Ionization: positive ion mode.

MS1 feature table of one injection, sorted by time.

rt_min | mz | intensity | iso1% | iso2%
9.68 | 159.964 | 1.3e1 | - | -
9.70 | 186.955 | 5.1e1 | - | -
9.70 | 100.508 | 3.0e1 | - | -
9.70 | 139.985 | 2.9e1 | - | -
9.71 | 154.996 | 1.6e1 | - | -
9.71 | 101.068 | 1.3e1 | - | -
9.72 | 141.960 | 6.1e1 | - | -
9.72 | 159.969 | 1.6e1 | - | -
9.73 | 130.963 | 5.1e1 | - | -
9.74 | 111.519 | 2.0e1 | - | -
9.74 | 241.884 | 1.8e1 | - | -
9.76 | 171.991 | 1.2e1 | - | -
9.77 | 140.990 | 2.2e1 | - | -
9.78 | 184.981 | 2.0e1 | - | -
9.80 | 128.951 | 5.6e1 | - | -
9.81 | 183.083 | 1.5e1 | - | -
9.83 | 113.963 | 6.7e1 | - | -
9.83 | 171.987 | 1.2e1 | - | -
9.84 | 115.964 | 2.9e1 | - | -
9.85 | 111.982 | 2.6e1 | - | -
9.85 | 241.884 | 2.0e1 | - | -
9.86 | 186.955 | 5.6e1 | - | -
9.87 | 112.961 | 1.5e1 | - | -
9.89 | 303.878 | 1.2e1 | - | -
9.89 | 184.981 | 2.2e1 | - | -
9.90 | 130.967 | 5.5e1 | 7 | -
9.91 | 143.958 | 2.3e1 | - | -
9.92 | 112.514 | 1.2e1 | - | -
9.93 | 183.077 | 1.8e1 | - | -
9.94 | 111.518 | 2.1e1 | - | -
9.95 | 111.987 | 2.8e1 | - | -
9.96 | 169.974 | 2.0e1 | - | -
9.98 | 112.955 | 1.7e1 | - | -
9.98 | 114.968 | 1.3e1 | - | -
10.01 | 139.986 | 3.4e1 | - | -
10.02 | 241.884 | 2.2e1 | - | -
10.02 | 182.984 | 1.6e1 | - | -
10.03 | 111.516 | 1.8e1 | - | -
10.07 | 139.987 | 3.4e1 | - | -
10.08 | 112.517 | 1.4e1 | - | -
10.09 | 113.964 | 6.6e1 | - | -
10.09 | 111.978 | 2.5e1 | - | -
10.09 | 140.997 | 1.3e1 | - | -
10.10 | 184.986 | 2.2e1 | - | -
10.13 | 112.961 | 2.0e1 | - | -
10.13 | 156.963 | 1.3e1 | - | -
10.16 | 113.013 | 1.4e1 | - | -
10.17 | 346.292 | 2.8e1 | - | -
10.17 | 169.976 | 1.9e1 | - | -
10.17 | 159.964 | 1.5e1 | - | -
10.18 | 182.984 | 1.6e1 | - | -
10.19 | 241.882 | 1.8e1 | - | -
10.19 | 112.956 | 1.3e1 | - | -
10.20 | 111.983 | 1.8e1 | - | -
10.20 | 730.267 | 1.6e1 | - | -
10.21 | 694.393 | 2.4e1 | - | -
10.22 | 186.955 | 4.8e1 | - | -
10.22 | 115.963 | 3.1e1 | - | -
10.22 | 143.959 | 2.7e1 | - | -
10.24 | 382.254 | 1.5e1 | - | -
10.25 | 100.009 | 1.3e1 | - | -
10.25 | 695.399 | 1.2e1 | - | -
10.26 | 699.351 | 5.5e1 | - | -
10.26 | 659.349 | 1.7e1 | - | -
10.27 | 141.958 | 5.9e1 | - | -
10.27 | 694.377 | 2.0e1 | - | -
10.27 | 241.885 | 1.9e1 | - | -
10.28 | 130.964 | 5.1e1 | - | -
10.30 | 497.307 | 2.2e1 | - | -
10.30 | 113.017 | 1.5e1 | - | -
10.30 | 243.885 | 1.5e1 | - | -
10.30 | 731.280 | 1.3e1 | - | -
10.31 | 128.948 | 5.4e1 | - | -
10.31 | 337.230 | 4.8e1 | - | -
10.32 | 659.355 | 2.3e1 | - | -
10.33 | 476.266 | 5.7e1 | - | -
10.33 | 184.983 | 1.7e1 | - | -
10.33 | 730.280 | 2.3e1 | - | -
10.34 | 390.323 | 1.9e1 | - | -
10.34 | 112.516 | 1.6e1 | - | -
10.35 | 381.256 | 5.6e1 | - | -
10.37 | 477.267 | 1.8e1 | 22 | -
10.38 | 111.982 | 2.1e1 | - | -
10.38 | 113.013 | 1.3e1 | - | -
10.40 | 100.506 | 3.0e1 | - | -
10.40 | 540.305 | 1.4e1 | - | -
10.40 | 158.000 | 1.3e1 | - | -
10.42 | 113.961 | 5.1e1 | - | -
10.43 | 115.967 | 2.5e1 | - | -
10.43 | 184.982 | 2.2e1 | - | -
10.43 | 112.518 | 1.6e1 | - | -
10.43 | 112.960 | 1.3e1 | - | -
10.44 | 140.999 | 1.4e1 | - | -
10.46 | 141.953 | 4.3e1 | - | -
10.46 | 659.353 | 1.9e1 | - | -
10.47 | 694.394 | 5.5e1 | 44 | 9
10.47 | 139.985 | 3.6e1 | - | -
10.47 | 354.274 | 2.3e1 | - | -
10.48 | 730.284 | 4.1e1 | - | -
10.49 | 353.267 | 7.3e1 | - | -
10.49 | 130.965 | 4.3e1 | - | -
10.49 | 159.964 | 1.6e1 | - | -
10.50 | 141.962 | 5.3e1 | - | -
10.50 | 111.521 | 2.0e1 | - | -
10.51 | 100.508 | 3.2e1 | - | -
10.52 | 241.881 | 2.3e1 | - | -
10.53 | 520.271 | 4.8e1 | - | -
10.54 | 143.958 | 2.4e1 | - | -
10.55 | 477.277 | 3.5e1 | - | -
10.55 | 367.146 | 1.8e1 | - | -
10.57 | 353.264 | 6.3e1 | - | -
10.58 | 184.987 | 3.0e1 | - | -
10.60 | 335.255 | 3.3e1 | - | -
10.60 | 101.071 | 1.7e1 | - | -
10.62 | 700.360 | 3.0e1 | - | -
10.62 | 112.515 | 1.9e1 | - | -
10.63 | 540.308 | 2.3e1 | - | -
10.65 | 111.518 | 2.1e1 | - | -
10.66 | 100.506 | 3.4e1 | - | -
10.66 | 492.274 | 1.9e1 | - | -
10.68 | 143.960 | 2.9e1 | - | -
10.68 | 115.964 | 2.6e1 | - | -
10.68 | 354.266 | 1.9e1 | - | -
10.69 | 139.986 | 3.4e1 | - | -
10.69 | 182.973 | 2.1e1 | - | -
10.71 | 186.960 | 4.8e1 | - | -
10.71 | 335.251 | 2.9e1 | - | -
10.71 | 111.979 | 2.1e1 | - | -
10.71 | 128.950 | 4.6e1 | - | -
10.71 | 595.284 | 1.5e1 | - | -
10.71 | 169.973 | 1.5e1 | - | -
10.72 | 353.269 | 6.0e1 | - | -
10.72 | 730.276 | 2.9e1 | - | -
10.72 | 241.881 | 2.5e1 | - | -
10.72 | 145.952 | 2.2e1 | - | -
10.72 | 731.263 | 1.6e1 | - | -
10.73 | 694.402 | 2.6e1 | - | -
10.74 | 699.348 | 6.7e1 | - | -
10.74 | 100.009 | 1.2e1 | - | -
10.76 | 143.957 | 3.0e1 | - | -
10.76 | 112.956 | 1.7e1 | - | -
10.76 | 159.960 | 1.3e1 | - | -
10.76 | 141.961 | 5.6e1 | - | -
10.77 | 184.983 | 3.2e1 | - | -
10.81 | 186.955 | 3.8e1 | - | -
10.84 | 140.995 | 2.0e1 | - | -
10.85 | 111.980 | 1.7e1 | - | -
10.90 | 128.952 | 4.5e1 | - | -
10.91 | 184.982 | 2.7e1 | - | -
10.93 | 115.967 | 3.1e1 | - | -
10.93 | 112.959 | 1.5e1 | - | -
10.93 | 186.959 | 4.5e1 | - | -
10.93 | 154.993 | 1.3e1 | - | -
10.94 | 112.515 | 1.8e1 | - | -
10.95 | 159.962 | 1.3e1 | - | -
10.96 | 111.515 | 1.9e1 | - | -
10.99 | 111.982 | 2.4e1 | - | -
11.02 | 117.954 | 1.4e1 | - | -
11.03 | 258.884 | 1.2e1 | - | -
11.04 | 110.017 | 3.5e1 | - | -
11.05 | 143.956 | 2.8e1 | - | -
11.06 | 128.948 | 3.3e1 | - | -
11.07 | 113.961 | 4.5e1 | - | -
11.09 | 141.957 | 6.4e1 | - | -
11.09 | 182.967 | 2.2e1 | - | -
11.09 | 558.166 | 1.5e1 | - | -
11.10 | 558.157 | 1.7e1 | - | -
11.10 | 469.235 | 1.6e1 | - | -
11.14 | 487.237 | 3.5e1 | - | -
11.14 | 101.071 | 1.2e1 | - | -
11.15 | 505.253 | 5.3e1 | - | -
11.17 | 145.949 | 1.5e1 | - | -
11.18 | 479.292 | 5.0e1 | - | -
11.18 | 452.248 | 1.8e1 | - | -
11.18 | 100.009 | 1.3e1 | - | -
11.19 | 113.010 | 1.5e1 | - | -
11.20 | 169.975 | 1.2e1 | - | -
11.20 | 128.949 | 2.9e1 | - | -
11.20 | 115.965 | 2.9e1 | - | -
11.20 | 528.236 | 1.8e1 | - | -
11.21 | 559.175 | 1.7e1 | - | -
11.22 | 542.315 | 2.5e1 | - | -
11.22 | 469.227 | 2.1e1 | - | -
11.22 | 112.518 | 1.7e1 | - | -
11.24 | 505.246 | 4.4e1 | - | -
11.24 | 111.980 | 1.8e1 | - | -
11.25 | 140.993 | 2.2e1 | - | -
11.26 | 335.262 | 1.6e1 | - | -
11.26 | 145.946 | 1.5e1 | - | -
11.26 | 117.960 | 1.3e1 | - | -
11.28 | 601.250 | 2.2e1 | - | -
11.28 | 113.017 | 1.6e1 | - | -
11.29 | 542.304 | 3.0e1 | - | -
11.29 | 452.246 | 2.6e1 | - | -
11.29 | 619.251 | 1.3e1 | - | -
11.29 | 100.013 | 1.3e1 | - | -
11.30 | 184.988 | 3.7e1 | - | -
11.31 | 139.987 | 3.9e1 | - | -
11.31 | 559.160 | 1.7e1 | - | -
11.32 | 128.953 | 4.0e1 | - | -
11.33 | 527.233 | 6.9e1 | - | -
11.34 | 186.960 | 3.7e1 | - | -
11.34 | 154.996 | 1.6e1 | - | -
11.35 | 537.304 | 4.1e1 | - | -
11.35 | 130.964 | 2.7e1 | - | -
11.35 | 112.957 | 1.2e1 | - | -
11.36 | 111.981 | 1.6e1 | - | -
11.37 | 113.963 | 5.4e1 | - | -
11.37 | 143.959 | 3.5e1 | - | -
11.37 | 140.992 | 2.4e1 | - | -
11.37 | 580.273 | 1.8e1 | - | -
11.39 | 412.212 | 1.4e1 | - | -
11.40 | 542.318 | 4.5e1 | - | -
11.40 | 452.240 | 2.6e1 | - | -
11.40 | 241.886 | 1.9e1 | - | -
11.40 | 240.098 | 1.2e1 | - | -
11.42 | 139.986 | 4.2e1 | - | -
11.42 | 186.961 | 4.2e1 | - | -
11.42 | 633.200 | 3.0e1 | - | -
11.42 | 543.316 | 2.0e1 | - | -
11.46 | 259.202 | 1.8e1 | - | -
11.47 | 558.174 | 2.0e1 | - | -
11.47 | 182.967 | 1.9e1 | - | -
11.47 | 113.014 | 1.8e1 | - | -
11.48 | 130.967 | 2.2e1 | - | -
11.48 | 558.159 | 1.7e1 | - | -
11.48 | 469.226 | 6.4e1 | - | -
11.49 | 527.238 | 6.5e1 | - | -
11.49 | 336.266 | 2.3e1 | - | -
11.50 | 527.232 | 6.7e1 | - | -
11.50 | 101.069 | 1.8e1 | - | -
11.50 | 632.180 | 1.5e1 | - | -
11.51 | 635.198 | 3.4e1 | - | -
11.51 | 529.251 | 2.9e1 | - | -
11.52 | 538.302 | 3.6e1 | - | -
11.52 | 412.206 | 1.9e1 | - | -
11.52 | 596.304 | 1.5e1 | - | -
11.52 | 100.008 | 1.3e1 | - | -
11.53 | 141.959 | 5.0e1 | - | -
11.53 | 507.272 | 2.8e1 | - | -
11.53 | 532.354 | 2.6e1 | - | -
11.53 | 112.514 | 1.9e1 | - | -
11.53 | 632.191 | 1.4e1 | - | -
11.54 | 140.993 | 3.2e1 | - | -
11.55 | 469.232 | 7.6e1 | - | -
11.55 | 128.950 | 3.1e1 | - | -
11.55 | 115.962 | 2.2e1 | - | -
11.55 | 558.166 | 2.1e1 | - | -
11.55 | 130.963 | 2.0e1 | - | -
11.56 | 158.002 | 1.2e1 | - | -
11.58 | 101.074 | 1.7e1 | - | -
11.59 | 130.966 | 2.6e1 | - | -
11.59 | 186.961 | 3.9e1 | - | -
11.59 | 128.953 | 3.6e1 | - | -
11.60 | 156.981 | 1.2e1 | - | -
11.61 | 619.251 | 2.1e1 | - | -
11.61 | 140.996 | 1.7e1 | - | -
11.62 | 529.244 | 3.2e1 | - | -
11.63 | 110.017 | 4.2e1 | - | -
11.63 | 542.310 | 4.2e1 | - | -
11.63 | 101.066 | 2.3e1 | - | -
11.63 | 452.231 | 2.3e1 | - | -
11.63 | 334.240 | 1.9e1 | - | -
11.64 | 158.961 | 7.3e1 | - | -
11.64 | 452.241 | 2.2e1 | - | -
11.64 | 559.160 | 1.5e1 | - | -
11.64 | 223.989 | 1.3e1 | - | -
11.64 | 102.088 | 1.2e1 | - | -
11.65 | 333.242 | 7.4e1 | - | -
11.65 | 229.049 | 1.6e1 | - | -
11.66 | 505.246 | 3.8e1 | - | -
11.66 | 532.331 | 2.2e1 | - | -
11.68 | 489.263 | 2.1e1 | - | -
11.69 | 488.240 | 3.1e1 | - | -
11.69 | 111.980 | 1.8e1 | - | -
11.70 | 115.965 | 3.2e1 | - | -
11.70 | 142.992 | 1.7e1 | - | -
11.71 | 115.961 | 2.3e1 | - | -
11.72 | 112.962 | 1.5e1 | - | -
11.73 | 598.309 | 1.2e1 | - | -
11.74 | 113.965 | 4.4e1 | - | -
11.74 | 165.983 | 1.5e1 | - | -
11.74 | 280.225 | 1.2e1 | - | -
11.75 | 279.229 | 5.2e1 | - | -
11.75 | 597.296 | 2.0e1 | - | -
11.75 | 111.520 | 3.6e1 | - | -
11.77 | 522.272 | 4.6e1 | - | -
11.77 | 142.989 | 1.4e1 | - | -
11.79 | 579.276 | 5.6e1 | - | -
11.79 | 112.514 | 2.0e1 | - | -
11.80 | 114.968 | 1.3e1 | - | -
11.83 | 337.272 | 3.4e1 | - | -
11.84 | 113.962 | 4.5e1 | - | -
11.86 | 110.017 | 4.1e1 | - | -
11.87 | 141.959 | 5.8e1 | - | -
11.88 | 139.988 | 6.1e1 | - | -
11.88 | 111.516 | 2.7e1 | - | -
11.88 | 165.983 | 1.9e1 | - | -
11.88 | 112.516 | 1.7e1 | - | -
11.89 | 145.957 | 2.1e1 | - | -
11.89 | 101.070 | 1.9e1 | - | -
11.89 | 117.955 | 1.3e1 | - | -
11.91 | 158.960 | 6.5e1 | - | -
11.91 | 577.372 | 1.2e1 | - | -
11.91 | 115.964 | 3.3e1 | 12 | -
11.91 | 100.011 | 1.5e1 | - | -
11.95 | 140.994 | 3.2e1 | - | -
11.96 | 440.360 | 4.1e1 | - | -
11.97 | 143.963 | 3.4e1 | - | -
11.97 | 533.361 | 2.6e1 | - | -
11.97 | 433.234 | 2.1e1 | - | -
11.97 | 223.984 | 1.7e1 | - | -
11.98 | 223.988 | 2.0e1 | - | -
11.99 | 113.964 | 4.8e1 | - | -
11.99 | 454.373 | 1.8e1 | - | -
12.00 | 484.378 | 4.8e1 | - | -
12.00 | 402.292 | 4.5e1 | - | -
12.00 | 101.074 | 1.4e1 | - | -
12.00 | 138.975 | 1.1e1 | - | -
12.01 | 379.307 | 5.4e1 | - | -
12.01 | 143.958 | 3.8e1 | - | -
12.01 | 467.354 | 1.9e1 | - | -
12.02 | 440.356 | 5.2e1 | - | -
12.02 | 489.247 | 2.2e1 | - | -
12.02 | 358.264 | 4.1e1 | - | -
12.02 | 380.325 | 3.2e1 | - | -
12.02 | 291.248 | 2.8e1 | - | -
12.02 | 269.209 | 2.1e1 | - | -
12.03 | 366.314 | 4.1e1 | - | -
12.03 | 358.257 | 3.6e1 | - | -
12.04 | 533.364 | 2.4e1 | - | -
12.05 | 101.072 | 1.7e1 | - | -
12.05 | 424.357 | 1.4e1 | - | -
12.06 | 139.984 | 4.8e1 | - | -
12.06 | 143.956 | 3.3e1 | - | -
12.06 | 433.226 | 1.5e1 | - | -
12.07 | 379.301 | 4.4e1 | - | -
12.07 | 117.959 | 1.3e1 | - | -
12.08 | 140.990 | 3.4e1 | - | -
12.08 | 410.346 | 3.2e1 | - | -
12.09 | 396.329 | 4.3e1 | - | -
12.09 | 572.432 | 1.3e1 | - | -
12.10 | 454.295 | 5.8e1 | - | -
12.10 | 100.013 | 1.5e1 | - | -
12.11 | 533.371 | 2.2e1 | - | -
12.11 | 529.251 | 1.3e1 | - | -
12.12 | 471.240 | 1.4e1 | - | -
12.13 | 415.299 | 5.1e1 | - | -
12.13 | 327.250 | 3.4e1 | - | -
12.13 | 380.331 | 3.2e1 | - | -
12.13 | 128.951 | 2.8e1 | - | -
12.13 | 366.320 | 2.7e1 | - | -
12.14 | 498.356 | 3.0e1 | - | -
12.14 | 154.967 | 2.2e1 | - | -
12.14 | 597.303 | 1.3e1 | - | -
12.15 | 336.274 | 2.8e1 | - | -
12.16 | 139.988 | 5.9e1 | - | -
12.16 | 140.996 | 3.0e1 | - | -
12.18 | 111.518 | 3.7e1 | - | -
12.18 | 113.017 | 2.1e1 | - | -
12.18 | 493.316 | 1.4e1 | - | -
12.19 | 522.343 | 5.4e1 | - | -
12.19 | 371.273 | 4.4e1 | - | -
12.19 | 101.007 | 1.2e1 | - | -
12.19 | 130.962 | 1.4e1 | - | -
12.20 | 184.981 | 4.5e1 | - | -
12.20 | 223.986 | 2.3e1 | - | -
12.20 | 140.954 | 1.9e1 | - | -
12.21 | 169.976 | 1.5e1 | - | -
12.21 | 138.983 | 1.5e1 | - | -
12.21 | 283.222 | 1.2e1 | - | -
12.22 | 158.962 | 5.8e1 | - | -
12.22 | 454.292 | 5.0e1 | - | -
12.22 | 349.291 | 2.3e1 | - | -
12.22 | 137.961 | 1.2e1 | - | -
12.23 | 523.360 | 2.7e1 | - | -
12.23 | 112.516 | 2.5e1 | - | -
12.24 | 139.988 | 5.7e1 | - | -
12.24 | 186.967 | 4.5e1 | - | -
12.24 | 405.256 | 1.3e1 | - | -
12.24 | 371.279 | 4.1e1 | - | -
12.25 | 143.959 | 4.9e1 | - | -
12.25 | 523.350 | 1.4e1 | - | -
12.28 | 154.963 | 2.3e1 | - | -
12.28 | 130.963 | 1.9e1 | - | -
12.29 | 142.984 | 1.5e1 | - | -
12.30 | 137.956 | 1.3e1 | - | -
12.32 | 111.520 | 4.2e1 | - | -
12.33 | 184.982 | 4.2e1 | - | -
12.33 | 371.274 | 2.5e1 | - | -
12.33 | 126.966 | 1.2e1 | - | -
12.34 | 523.345 | 2.1e1 | - | -
12.35 | 100.510 | 5.2e1 | - | -
12.38 | 579.286 | 3.4e1 | - | -
12.39 | 139.984 | 6.2e1 | - | -
12.39 | 113.961 | 3.8e1 | - | -
12.40 | 112.517 | 2.6e1 | 15 | -
12.40 | 157.085 | 1.4e1 | - | -
12.41 | 128.949 | 2.4e1 | - | -
12.41 | 100.011 | 2.3e1 | - | -
